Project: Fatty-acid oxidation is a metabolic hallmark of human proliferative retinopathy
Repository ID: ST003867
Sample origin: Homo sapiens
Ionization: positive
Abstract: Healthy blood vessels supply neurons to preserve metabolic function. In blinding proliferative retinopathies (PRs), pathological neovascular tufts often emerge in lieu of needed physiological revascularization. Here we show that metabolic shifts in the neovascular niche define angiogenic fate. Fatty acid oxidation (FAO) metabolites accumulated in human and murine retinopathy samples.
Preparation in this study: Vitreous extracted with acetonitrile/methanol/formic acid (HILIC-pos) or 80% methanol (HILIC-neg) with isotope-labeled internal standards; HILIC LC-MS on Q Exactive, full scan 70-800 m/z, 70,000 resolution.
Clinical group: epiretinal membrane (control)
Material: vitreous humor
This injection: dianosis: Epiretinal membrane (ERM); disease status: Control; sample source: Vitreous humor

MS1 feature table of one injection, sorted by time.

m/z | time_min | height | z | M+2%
100.076 | 15.14 | 4.2e5 | - | -
125.986 | 15.15 | 1.2e6 | - | -
149.023 | 15.20 | 6.4e5 | - | -
214.084 | 15.20 | 1.2e5 | - | -
125.986 | 15.22 | 1.2e6 | - | -
100.076 | 15.26 | 4.0e5 | - | -
100.076 | 15.32 | 3.9e5 | - | -
89.060 | 15.33 | 1.5e6 | - | -
141.000 | 15.35 | 9.6e5 | - | -
136.105 | 15.36 | 3.3e5 | - | -
167.013 | 15.39 | 6.6e5 | - | -
214.085 | 15.40 | 1.2e5 | - | -
89.060 | 15.43 | 1.3e6 | - | -
114.091 | 15.50 | 1.1e6 | - | -
149.023 | 15.50 | 7.1e5 | - | -
217.107 | 15.50 | 7.1e5 | - | -
159.969 | 15.50 | 3.7e5 | - | -
74.060 | 15.50 | 2.9e5 | - | -
84.960 | 15.51 | 3.7e5 | - | -
214.084 | 15.51 | 1.2e5 | - | -
74.060 | 15.53 | 2.6e5 | - | -
89.060 | 15.60 | 1.2e6 | - | -
141.000 | 15.60 | 9.4e5 | - | -
84.960 | 15.60 | 3.5e5 | - | -
195.102 | 15.63 | 1.6e5 | - | -
214.084 | 15.63 | 1.2e5 | - | -
89.060 | 15.64 | 1.3e6 | - | -
141.000 | 15.64 | 9.1e5 | - | -
118.065 | 15.65 | 5.7e5 | - | -
125.986 | 15.66 | 1.3e6 | - | -
100.076 | 15.66 | 4.3e5 | - | -
84.960 | 15.66 | 3.5e5 | - | -
195.102 | 15.69 | 1.6e5 | - | -
159.969 | 15.71 | 3.6e5 | - | -
125.986 | 15.72 | 1.2e6 | - | -
136.105 | 15.73 | 3.2e5 | - | -
84.960 | 15.79 | 3.3e5 | - | -
217.107 | 15.87 | 6.8e5 | - | -
214.084 | 15.96 | 1.1e5 | - | -
138.995 | 16.00 | 2.8e5 | - | -
